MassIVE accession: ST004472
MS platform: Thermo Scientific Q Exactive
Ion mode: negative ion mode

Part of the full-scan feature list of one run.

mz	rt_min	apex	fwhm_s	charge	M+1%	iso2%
254.015	9.56	3.9e5	47	-	-	-
187.097	9.56	1.3e5	7	-	-	-
227.067	9.56	1.1e5	8	-	-	-
454.197	9.56	1.1e5	4	-	-	-
322.069	9.56	4.1e5	8	-	-	-
357.109	9.56	2.6e5	13	-	-	-
294.094	9.56	1.7e5	6	-	-	-
351.112	9.56	1.4e5	6	-	-	-
197.808	9.56	1.3e5	9	-	-	-
73.029	9.57	4.3e5	6	-	-	-
295.050	9.57	2.7e5	9	-	-	-
158.939	9.57	2.2e5	12	-	-	-
237.210	9.57	1.1e5	4	-	-	-
333.043	9.57	1.2e5	6	-	-	-
132.900	9.58	2.1e5	10	-	-	-
297.046	9.58	1.2e5	8	-	-	-
76.970	9.58	2.0e5	41	-	-	-
135.894	9.59	5.0e5	10	-	-	-
294.179	9.59	2.3e5	67	-	-	-
131.139	9.59	1.9e5	5	-	-	-
73.029	9.59	5.2e5	5	-	-	-
87.045	9.59	2.4e5	57	-	-	-
87.009	9.59	1.8e5	152	-	-	-
99.926	9.59	1.7e5	12	-	-	-
117.928	9.60	1.5e5	13	-	-	-
155.865	9.60	1.4e5	14	-	-	-
156.001	9.60	1.4e5	123	-	-	-
166.064	9.60	1.1e5	9	-	-	-
132.093	9.61	4.3e5	33	-	-	-
194.905	9.61	2.2e5	8	-	-	-
170.079	9.62	1.8e5	21	-	-	-
115.076	9.63	3.3e5	28	-	-	-
92.928	9.63	3.3e5	3	-	-	-
173.056	9.63	2.7e5	13	-	-	-
283.163	9.63	6.8e5	15	1	15	-
214.069	9.63	1.1e5	16	-	-	-
343.053	9.64	6.4e5	11	1	14	-
261.181	9.64	5.1e5	12	1	16	-
85.999	9.64	4.5e5	4	-	-	-
143.107	9.64	4.0e5	255	-	-	-
188.046	9.65	4.0e5	17	-	-	-
131.138	9.65	2.3e5	14	-	-	-
213.093	9.65	1.8e5	41	-	-	-
121.014	9.65	1.1e5	57	-	-	-
221.990	9.66	6.7e5	12	-	-	-
153.868	9.66	2.0e5	17	-	-	-
173.004	9.67	3.3e5	38	-	-	-
83.025	9.67	3.1e5	8	-	-	-
267.090	9.67	1.3e5	76	-	-	-
73.029	9.68	4.7e5	2	-	-	-
119.947	9.68	4.4e5	2	-	-	-
94.925	9.68	2.9e5	6	-	-	-
166.983	9.69	1.0e5	42	-	-	-
131.042	9.70	2.3e5	13	-	-	-
190.043	9.70	1.3e5	14	-	-	-
329.152	9.70	1.1e5	42	-	-	-
175.001	9.71	1.4e5	13	-	-	-
119.947	9.71	4.9e5	4	-	-	-
94.925	9.71	3.0e5	7	-	-	-
228.064	9.72	1.5e5	36	-	-	-
184.927	9.72	1.3e5	29	-	-	-
73.029	9.73	4.9e5	27	-	-	-
208.934	9.73	2.3e5	26	-	-	-
235.953	9.74	1.5e5	37	-	-	-
235.072	9.74	1.1e5	24	-	-	-
83.025	9.74	3.1e5	3	-	-	-
205.050	9.77	1.3e5	22	-	-	-
74.024	9.80	1.0e5	4	-	-	-
131.043	9.81	1.4e5	7	-	-	-
187.097	9.81	1.2e5	6	-	-	-
115.040	9.82	3.8e5	5	-	-	-
131.139	9.85	1.3e5	4	-	-	-
94.925	9.88	3.0e5	8	-	-	-
116.928	9.88	3.0e5	12	-	-	-
135.030	9.88	2.4e5	33	-	-	-
350.109	9.88	1.5e5	15	-	-	-
83.025	9.89	4.0e5	19	-	-	-
101.061	9.89	3.5e5	5	-	-	-
121.944	9.90	1.8e5	28	-	-	-
199.170	9.90	1.9e5	207	-	-	-
92.928	9.91	4.6e5	25	-	-	-
115.040	9.91	3.7e5	5	-	-	-
219.175	9.92	1.0e5	63	-	-	-
119.947	9.93	5.6e5	18	-	-	-
101.061	9.93	3.2e5	3	-	-	-
105.989	9.94	2.6e5	2	-	-	-
131.139	9.94	1.1e5	2	-	-	-
145.050	9.96	1.1e5	16	-	-	-
105.989	9.96	2.6e5	2	-	-	-
94.925	9.99	2.9e5	5	-	-	-
282.084	10.01	3.9e5	35	-	-	-
106.041	10.01	1.7e5	1	-	-	-
101.061	10.03	3.3e5	6	-	-	-
211.946	10.04	2.8e5	21	-	-	-
115.040	10.04	3.3e5	4	-	-	-
182.930	10.05	2.9e5	29	-	-	-
106.041	10.06	1.4e5	1	-	-	-
101.061	10.08	3.3e5	5	-	-	-
183.963	10.08	1.3e5	11	-	-	-
181.966	10.09	3.6e5	12	-	-	-
356.171	10.09	1.2e5	66	-	-	-
355.981	10.09	1.1e5	6	-	-	-
328.962	10.11	1.1e5	7	-	-	-
87.045	10.12	2.4e5	83	-	-	-
131.139	10.12	1.1e5	7	-	-	-
418.000	10.12	2.0e5	8	-	-	-
115.040	10.13	3.8e5	4	1	5	-
101.024	10.13	2.3e5	5	-	-	-
286.978	10.13	1.1e5	30	-	-	-
73.029	10.14	4.8e5	3	-	-	-
272.999	10.14	1.2e5	29	-	-	-
129.056	10.15	2.8e5	174	-	-	-
101.061	10.17	3.3e5	4	-	-	-
101.024	10.17	2.1e5	6	-	-	-
499.050	10.17	1.8e5	10	-	-	-
521.032	10.17	1.7e5	9	1	16	-
277.083	10.17	1.6e5	14	-	-	-
128.071	10.18	1.9e5	45	-	-	-
123.962	10.19	4.5e5	5	-	-	-
187.003	10.19	1.6e5	34	-	-	-
115.040	10.19	3.5e5	5	-	-	-
101.060	10.20	3.1e5	2	1	11	-
171.139	10.20	2.6e5	329	-	-	-
131.043	10.20	1.3e5	3	-	-	-
124.051	10.22	7.0e5	10	-	-	-
73.029	10.22	4.8e5	99	-	-	-
125.007	10.22	4.0e5	30	-	-	-
106.981	10.22	1.4e5	37	-	-	-
251.017	10.22	1.3e5	21	-	-	-
115.040	10.23	3.5e5	8	-	-	-
131.042	10.23	1.2e5	5	-	-	-
283.078	10.24	1.4e5	30	-	-	-
116.071	10.24	2.0e5	89	-	-	-
115.076	10.25	3.3e5	117	-	-	-
119.976	10.25	3.0e5	6	-	-	-
150.022	10.25	1.2e5	15	-	-	-
126.011	10.27	2.8e5	33	-	-	-
123.963	10.28	6.8e5	12	-	-	-
124.049	10.29	1.2e5	3	-	-	-
124.052	10.30	5.7e5	2	-	-	-
125.004	10.30	1.8e5	30	-	-	-
247.166	10.30	2.6e5	14	-	-	-
130.136	10.34	5.1e5	3	-	-	-
101.061	10.35	3.2e5	154	-	-	-
115.040	10.37	3.3e5	3	-	-	-
123.963	10.45	4.8e5	3	-	-	-
123.963	10.46	4.8e5	4	-	-	-
230.046	10.47	1.6e5	41	-	-	-
149.047	10.48	4.0e5	60	-	-	-
130.040	10.51	4.2e5	2	1	6	-
130.134	10.52	4.5e5	4	-	-	-
124.984	10.53	9.9e4	8	-	-	-
123.963	10.53	4.2e5	3	-	-	-
124.050	10.56	4.0e5	3	-	-	-
130.136	10.57	2.5e5	2	-	-	-
123.963	10.58	4.0e5	8	-	-	-
130.039	10.58	3.2e5	2	-	-	-
124.052	10.58	3.0e5	2	-	-	-
140.963	10.59	1.0e5	15	-	-	-
140.035	10.61	4.2e5	15	1	10	-
87.020	10.61	1.9e5	30	-	-	-
184.025	10.61	2.3e5	14	-	-	-
123.964	10.61	2.1e5	1	-	-	-
96.045	10.65	1.9e5	15	-	-	-
141.071	10.71	1.0e5	6	-	-	-
124.052	10.72	3.5e5	5	-	-	-
130.040	10.74	1.9e5	7	-	-	-
130.136	10.74	1.0e5	3	-	-	-
123.963	10.76	3.4e5	11	-	-	-
140.963	10.76	1.2e5	8	-	-	-
179.988	10.76	1.0e5	8	-	-	-
124.050	10.77	2.7e5	4	-	-	-
102.056	10.79	1.8e5	42	-	-	-
130.134	10.80	1.4e5	4	-	-	-
124.052	10.81	3.1e5	3	-	-	-
177.096	10.81	2.6e5	41	-	-	-
130.041	10.81	1.3e5	3	-	-	-
515.680	10.82	1.1e5	23	2	45	-
538.671	10.82	1.0e5	22	2	48	-
124.051	10.83	2.8e5	3	-	-	-
152.048	10.83	1.5e5	42	-	-	-
297.145	10.84	1.5e5	24	-	-	-
241.086	10.85	1.9e5	43	1	8	-
123.964	10.86	2.3e5	3	-	-	-
141.071	10.86	1.0e5	6	-	-	-
130.135	10.86	1.0e5	2	-	-	-
537.664	10.88	2.0e5	19	-	-	-
130.040	10.88	1.3e5	4	-	-	-
538.166	10.90	1.2e5	19	-	-	-
130.134	10.91	1.1e5	3	-	-	-
123.963	10.93	2.5e5	3	-	-	-
140.962	10.93	1.2e5	3	-	-	-
124.051	10.96	2.4e5	4	-	-	-
123.964	10.97	1.2e5	2	-	-	-
141.070	10.97	1.2e5	5	-	-	-
180.143	10.97	1.4e5	6	-	-	-
116.111	11.02	1.6e5	6	-	-	-
209.949	11.04	1.5e5	35	1	14	19
163.040	11.06	1.9e5	56	-	-	-
179.988	11.08	1.6e5	4	-	-	-
